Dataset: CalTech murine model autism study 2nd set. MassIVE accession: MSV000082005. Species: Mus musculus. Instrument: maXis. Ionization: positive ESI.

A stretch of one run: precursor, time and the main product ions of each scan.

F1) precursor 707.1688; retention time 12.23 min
87.0429 / 0.663, 101.0984 / 0.079, 115.0728 / 0.093, 117.0933 / 0.346, 166.1280 / 0.108, 175.1336 / 0.255, 184.0787 / 0.110, 204.1434 / 0.083, 231.0054 / 0.066, 233.1728 / 0.066, 261.1667 / 0.083, 284.8222 / 0.072, 292.2299 / 0.070, 300.0605 / 0.075, 303.0620 / 0.064, 361.0319 / 0.072, 371.1071 / 0.091, 383.1382 / 0.068, 407.2971 / 0.066, 495.2690 / 0.108, 508.7572 / 0.072, 647.3497 / 0.064, 681.5688 / 0.066, 703.8066 / 0.068, 704.0627 / 0.075, 704.4478 / 0.079, 705.4644 / 0.335, 707.1651 / 1.000

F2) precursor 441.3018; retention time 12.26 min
107.9691 / 0.123, 121.0312 / 0.105, 121.0652 / 0.072, 191.0031 / 0.090, 280.0503 / 0.097, 285.8183 / 0.105, 290.7240 / 0.076, 293.8271 / 0.083, 299.1987 / 0.108, 315.1512 / 0.076, 346.7901 / 0.072, 346.9221 / 0.083, 352.6814 / 0.281, 353.1740 / 0.213, 355.1828 / 0.119, 373.7401 / 0.087, 375.0415 / 0.108, 382.0978 / 0.076, 388.7143 / 0.076, 389.7079 / 0.191, 390.2137 / 0.101, 390.7029 / 0.123, 391.2138 / 0.105, 395.8162 / 0.083, 438.4975 / 0.422, 439.2794 / 0.087, 439.5090 / 0.206, 441.2958 / 1.000

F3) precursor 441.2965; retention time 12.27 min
116.0723 / 0.082, 156.9811 / 0.071, 162.9090 / 0.074, 200.1288 / 0.063, 233.9975 / 0.088, 243.0654 / 0.063, 264.0723 / 0.085, 268.9988 / 0.066, 297.0990 / 0.071, 315.1430 / 0.066, 352.6765 / 0.219, 354.1719 / 0.096, 355.2101 / 0.153, 372.8251 / 0.079, 379.2059 / 0.063, 384.9808 / 0.074, 389.7103 / 0.277, 390.2233 / 0.093, 390.7135 / 0.186, 391.2279 / 0.101, 391.7002 / 0.088, 393.0323 / 0.068, 397.7019 / 0.077, 401.2322 / 0.077, 401.7277 / 0.058, 438.4969 / 0.238, 439.5123 / 0.140, 441.2939 / 1.000

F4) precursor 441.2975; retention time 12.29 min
87.0455 / 0.093, 98.1046 / 0.116, 118.0846 / 0.079, 160.0520 / 0.086, 186.1901 / 0.113, 206.8866 / 0.076, 212.8452 / 0.089, 259.0794 / 0.093, 266.0156 / 0.103, 328.9871 / 0.083, 329.9310 / 0.109, 352.6826 / 0.248, 353.1489 / 0.096, 353.6762 / 0.076, 360.6865 / 0.079, 360.8635 / 0.076, 381.1380 / 0.089, 389.7167 / 0.083, 390.2031 / 0.089, 391.1614 / 0.086, 395.2644 / 0.152, 396.0573 / 0.089, 401.2236 / 0.142, 417.9718 / 0.073, 428.8691 / 0.089, 431.3163 / 0.103, 438.4943 / 0.146, 441.3022 / 1.000

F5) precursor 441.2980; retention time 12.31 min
86.0960 / 0.028, 116.0610 / 0.047, 138.9029 / 0.030, 190.9052 / 0.055, 201.0451 / 0.027, 264.8963 / 0.030, 277.0031 / 0.041, 278.0757 / 0.027, 305.0942 / 0.039, 309.1354 / 0.031, 315.1559 / 0.031, 318.1222 / 0.041, 352.6788 / 0.100, 353.1772 / 0.031, 354.1793 / 0.041, 374.7699 / 0.039, 380.7730 / 0.047, 389.7047 / 0.139, 389.9428 / 0.036, 390.6919 / 0.042, 398.3930 / 0.031, 401.2350 / 0.033, 416.8843 / 0.033, 420.9636 / 0.033, 421.7835 / 0.033, 438.5023 / 0.074, 439.1464 / 0.030, 441.2980 / 1.000

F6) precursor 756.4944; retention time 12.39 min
87.0428 / 0.044, 145.0881 / 0.015, 167.9321 / 0.008, 184.0733 / 0.013, 229.1408 / 0.020, 233.1736 / 0.009, 258.1610 / 0.010, 335.2308 / 0.009, 341.1918 / 0.010, 451.2859 / 0.012, 487.3159 / 0.011, 681.9786 / 0.008, 704.4771 / 0.011, 704.9966 / 0.012, 707.4510 / 0.011, 710.9933 / 0.011, 711.9714 / 0.010, 733.4896 / 0.044, 733.9284 / 0.011, 733.9979 / 0.037, 753.9252 / 0.009, 754.0170 / 0.188, 754.4331 / 0.013, 754.5143 / 0.135, 756.4957 / 1.000

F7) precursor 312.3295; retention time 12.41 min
141.0867 / 0.063, 145.0972 / 0.076, 174.8728 / 0.063, 179.0025 / 0.063, 196.0329 / 0.114, 209.0095 / 0.085, 225.9588 / 0.076, 266.2677 / 0.098, 269.0887 / 0.070, 310.1967 / 0.063, 310.2469 / 0.101, 310.3125 / 0.180, 312.3264 / 1.000

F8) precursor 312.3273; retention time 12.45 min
80.9473 / 0.065, 131.9884 / 0.050, 141.1322 / 0.045, 149.0556 / 0.028, 172.0917 / 0.054, 217.0206 / 0.047, 243.9774 / 0.062, 244.0468 / 0.039, 269.3017 / 0.052, 269.8594 / 0.039, 270.2760 / 0.034, 274.0424 / 0.043, 310.2811 / 0.039, 312.3239 / 1.000

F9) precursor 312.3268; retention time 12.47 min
82.9450 / 0.162, 83.0822 / 0.110, 121.0298 / 0.088, 142.9483 / 0.096, 146.9258 / 0.070, 226.0595 / 0.085, 237.0570 / 0.070, 249.9051 / 0.088, 268.3020 / 0.261, 270.2384 / 0.059, 270.2794 / 0.081, 274.1060 / 0.055, 295.2945 / 0.044, 296.2015 / 0.062, 310.3141 / 0.114, 312.3294 / 1.000

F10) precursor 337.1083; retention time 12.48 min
135.1119 / 0.105, 163.9067 / 0.096, 175.9423 / 0.064, 176.9852 / 0.073, 184.8763 / 0.110, 198.9967 / 0.082, 205.0454 / 0.064, 211.0562 / 0.100, 219.0688 / 0.119, 230.9097 / 0.224, 242.8505 / 0.160, 304.9718 / 0.064, 317.0107 / 0.123, 324.2471 / 0.073, 335.2067 / 0.151, 337.1041 / 1.000

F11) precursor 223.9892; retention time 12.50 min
82.9458 / 0.238, 112.1139 / 0.123, 132.9669 / 0.220, 137.9659 / 0.154, 155.9746 / 0.123, 159.9458 / 0.198, 161.9670 / 0.097, 170.9450 / 0.097, 177.9531 / 0.185, 182.1782 / 0.048, 182.9640 / 0.075, 184.9836 / 0.242, 200.9319 / 0.128, 200.9741 / 1.000, 201.9773 / 0.119, 223.9865 / 0.093

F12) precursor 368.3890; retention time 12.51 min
143.1060 / 0.061, 151.0069 / 0.056, 184.8976 / 0.041, 193.1209 / 0.051, 206.8960 / 0.069, 225.0748 / 0.064, 241.1057 / 0.071, 249.9619 / 0.053, 252.9302 / 0.033, 257.2663 / 0.102, 276.2864 / 0.081, 282.8196 / 0.033, 309.1313 / 0.046, 312.1572 / 0.043, 312.7936 / 0.041, 337.0742 / 0.061, 345.1077 / 0.066, 366.3705 / 0.086, 368.3943 / 1.000

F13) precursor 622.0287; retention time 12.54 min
87.0445 / 0.076, 117.0900 / 0.038, 117.9620 / 0.028, 168.0046 / 0.046, 190.8945 / 0.037, 229.1386 / 0.027, 243.9347 / 0.035, 248.9211 / 0.027, 267.9424 / 0.036, 269.9427 / 0.034, 281.1653 / 0.031, 284.7868 / 0.026, 285.9588 / 0.044, 289.9436 / 0.028, 316.7023 / 0.025, 331.9482 / 0.035, 373.9554 / 0.028, 393.9723 / 0.032, 413.9759 / 0.050, 415.9698 / 0.045, 457.9858 / 0.047, 505.7765 / 0.027, 540.0087 / 0.066, 557.6633 / 0.028, 558.0167 / 0.042, 619.3654 / 0.210, 620.3647 / 0.120, 622.0292 / 1.000

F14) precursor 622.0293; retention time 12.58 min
87.0312 / 0.025, 87.0438 / 0.026, 115.0771 / 0.025, 117.0897 / 0.032, 140.0676 / 0.033, 153.0037 / 0.023, 173.0669 / 0.026, 190.9037 / 0.044, 232.9207 / 0.033, 257.1580 / 0.029, 269.9430 / 0.035, 287.9512 / 0.046, 289.9443 / 0.028, 294.9427 / 0.023, 307.9640 / 0.027, 309.9563 / 0.037, 316.2072 / 0.032, 333.9531 / 0.032, 395.9696 / 0.025, 413.9799 / 0.046, 458.0049 / 0.029, 475.9912 / 0.028, 477.9845 / 0.045, 540.0079 / 0.096, 558.0209 / 0.023, 619.3643 / 0.158, 620.3752 / 0.096, 622.0298 / 1.000

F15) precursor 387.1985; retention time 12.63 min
80.9493 / 0.162, 115.0338 / 0.107, 132.9848 / 0.079, 142.9364 / 0.115, 149.0245 / 0.083, 152.1362 / 0.083, 170.9890 / 0.055, 180.8743 / 0.063, 190.8999 / 0.071, 191.0669 / 0.055, 209.0774 / 0.075, 220.8625 / 0.103, 224.0615 / 0.091, 245.0648 / 0.095, 266.9749 / 0.095, 279.0995 / 0.055, 283.1487 / 0.055, 284.8194 / 0.091, 289.0880 / 0.134, 293.2212 / 0.166, 310.7922 / 0.079, 326.8210 / 0.067, 340.2217 / 0.095, 344.7776 / 0.059, 379.8298 / 0.099, 385.2560 / 0.431, 385.3456 / 0.051, 387.2001 / 1.000

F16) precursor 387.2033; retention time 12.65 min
80.9495 / 0.360, 116.9661 / 0.173, 119.0045 / 0.187, 134.8789 / 0.122, 184.8895 / 0.266, 190.9061 / 0.137, 201.0625 / 0.108, 218.9223 / 0.144, 226.1190 / 0.115, 236.0574 / 0.187, 238.0135 / 0.137, 248.8835 / 0.252, 249.0498 / 0.180, 279.9072 / 0.137, 283.1233 / 0.144, 284.7987 / 0.158, 302.8235 / 0.137, 303.8428 / 0.216, 305.8430 / 0.144, 316.7096 / 0.137, 341.1918 / 0.115, 342.1949 / 0.166, 343.0577 / 0.108, 385.2238 / 0.252, 385.2535 / 1.000

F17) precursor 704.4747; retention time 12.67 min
87.0429 / 0.041, 115.0763 / 0.021, 140.0685 / 0.021, 140.9028 / 0.024, 175.1384 / 0.020, 184.8875 / 0.020, 233.1769 / 0.029, 258.1033 / 0.021, 362.2283 / 0.021, 404.7336 / 0.020, 429.2882 / 0.045, 486.8336 / 0.021, 529.3261 / 0.029, 540.6321 / 0.023, 622.5582 / 0.020, 649.4122 / 0.022, 681.4644 / 0.065, 686.1529 / 0.024, 701.1318 / 0.021, 701.4208 / 0.020, 701.9015 / 0.020, 701.9969 / 0.090, 702.1200 / 0.052, 702.4890 / 0.044, 704.4683 / 1.000

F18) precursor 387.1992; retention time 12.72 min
80.9482 / 0.273, 220.8509 / 0.061, 222.8462 / 0.063, 247.0527 / 0.058, 260.9488 / 0.040, 261.2316 / 0.043, 306.0375 / 0.053, 332.8101 / 0.045, 338.3399 / 0.056, 339.3400 / 0.053, 341.1642 / 0.035, 385.2607 / 0.270, 387.2035 / 1.000

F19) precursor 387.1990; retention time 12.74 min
80.9476 / 0.333, 161.9703 / 0.073, 195.0637 / 0.065, 217.0846 / 0.073, 218.8738 / 0.080, 220.0544 / 0.077, 248.9605 / 0.107, 284.7974 / 0.080, 289.9608 / 0.069, 295.2215 / 0.111, 312.8096 / 0.080, 320.9720 / 0.111, 339.3279 / 0.065, 339.3581 / 0.084, 341.2076 / 0.065, 342.7578 / 0.130, 343.0353 / 0.130, 360.6980 / 0.080, 361.8031 / 0.092, 363.0052 / 0.084, 364.7843 / 0.096, 364.8756 / 0.092, 381.7311 / 0.073, 385.2008 / 0.176, 385.2558 / 0.689, 385.2912 / 0.199, 385.3365 / 0.080, 387.1985 / 1.000

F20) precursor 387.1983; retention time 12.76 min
80.9528 / 0.126, 107.9720 / 0.130, 115.9641 / 0.078, 124.0656 / 0.130, 162.9145 / 0.071, 162.9938 / 0.071, 193.0479 / 0.115, 233.0264 / 0.097, 239.0036 / 0.067, 251.1215 / 0.063, 253.8919 / 0.074, 259.1828 / 0.067, 274.0848 / 0.093, 282.8029 / 0.112, 283.1521 / 0.067, 302.8197 / 0.141, 342.2028 / 0.074, 343.8130 / 0.078, 344.6707 / 0.115, 345.9875 / 0.071, 347.0165 / 0.100, 359.1951 / 0.089, 363.8237 / 0.086, 369.0114 / 0.123, 374.0863 / 0.078, 385.1622 / 0.067, 385.2599 / 0.572, 387.2002 / 1.000

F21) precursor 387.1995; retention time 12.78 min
80.9486 / 0.121, 116.9657 / 0.042, 117.9808 / 0.040, 123.0434 / 0.040, 132.9844 / 0.040, 135.0004 / 0.052, 140.0771 / 0.054, 184.8496 / 0.072, 184.8870 / 0.064, 190.9116 / 0.059, 216.9222 / 0.040, 230.9423 / 0.052, 243.8561 / 0.035, 245.1110 / 0.069, 248.1402 / 0.047, 339.2163 / 0.042, 340.7722 / 0.045, 341.1902 / 0.097, 354.8399 / 0.062, 362.8180 / 0.064, 363.8090 / 0.045, 366.8188 / 0.054, 379.8125 / 0.089, 384.7028 / 0.079, 384.9071 / 0.045, 385.2561 / 0.562, 385.2951 / 0.153, 387.1993 / 1.000

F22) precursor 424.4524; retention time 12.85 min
90.9812 / 0.014, 113.1320 / 0.016, 136.9922 / 0.014, 156.0543 / 0.016, 172.0704 / 0.015, 172.1714 / 0.022, 174.8762 / 0.014, 191.0617 / 0.026, 195.1045 / 0.014, 200.1719 / 0.016, 200.2036 / 0.037, 215.1326 / 0.021, 228.2161 / 0.018, 228.2339 / 0.021, 242.2841 / 0.022, 244.8462 / 0.014, 256.2622 / 0.029, 278.8961 / 0.014, 282.0618 / 0.016, 286.8685 / 0.016, 316.7993 / 0.014, 335.7943 / 0.016, 357.8058 / 0.014, 361.8139 / 0.014, 372.1636 / 0.022, 381.4326 / 0.014, 385.9219 / 0.016, 424.4538 / 1.000

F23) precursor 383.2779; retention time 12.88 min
136.1199 / 0.116, 142.9507 / 0.065, 196.8637 / 0.073, 247.2471 / 0.060, 257.0292 / 0.069, 287.1001 / 0.086, 309.3200 / 0.134, 325.0143 / 0.073, 328.3236 / 0.047, 329.3322 / 0.103, 330.3282 / 0.060, 339.3231 / 0.112, 381.1754 / 0.103, 381.4103 / 0.151, 383.2770 / 1.000

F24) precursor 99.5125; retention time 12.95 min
74.9382 / 0.205, 97.0087 / 1.000, 97.3563 / 0.098, 99.5134 / 0.589

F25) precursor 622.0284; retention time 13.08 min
82.9453 / 0.045, 175.1364 / 0.045, 204.1323 / 0.069, 248.9187 / 0.083, 254.9735 / 0.051, 274.9353 / 0.076, 288.9466 / 0.046, 290.9273 / 0.045, 291.8366 / 0.069, 299.8689 / 0.064, 322.8101 / 0.059, 327.9611 / 0.045, 331.9571 / 0.045, 385.7206 / 0.061, 426.7485 / 0.048, 435.9748 / 0.056, 476.0036 / 0.051, 481.2671 / 0.059, 526.2815 / 0.066, 540.0052 / 0.078, 558.0192 / 0.049, 583.5366 / 0.046, 590.3657 / 0.049, 603.5078 / 0.046, 619.3682 / 0.208, 619.4219 / 0.089, 620.3661 / 0.069, 622.0276 / 1.000

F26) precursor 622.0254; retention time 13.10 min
81.0284 / 0.040, 87.0433 / 0.055, 140.0683 / 0.046, 158.9627 / 0.039, 180.9796 / 0.039, 191.9666 / 0.048, 204.1582 / 0.063, 208.9316 / 0.040, 210.9197 / 0.052, 249.9864 / 0.040, 279.8236 / 0.038, 293.1599 / 0.039, 351.9602 / 0.036, 395.0819 / 0.050, 421.7640 / 0.044, 456.1926 / 0.055, 457.9775 / 0.042, 475.9972 / 0.060, 537.0001 / 0.040, 557.9998 / 0.063, 574.3744 / 0.044, 574.7842 / 0.043, 603.5577 / 0.048, 619.1597 / 0.038, 619.3618 / 0.237, 620.1729 / 0.043, 620.3690 / 0.145, 622.0317 / 1.000

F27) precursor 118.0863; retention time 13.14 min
76.9295 / 0.110, 118.0865 / 1.000

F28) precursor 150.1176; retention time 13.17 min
77.8905 / 0.339, 121.9557 / 0.516, 132.1033 / 1.000, 136.1077 / 0.323

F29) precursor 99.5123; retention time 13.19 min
88.0035 / 0.388, 88.0671 / 0.157, 89.0053 / 0.209, 92.9469 / 0.127, 97.0089 / 1.000

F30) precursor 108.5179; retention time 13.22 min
88.0038 / 0.547, 97.0090 / 1.000, 98.0140 / 0.922, 100.0151 / 0.328, 106.0163 / 0.391
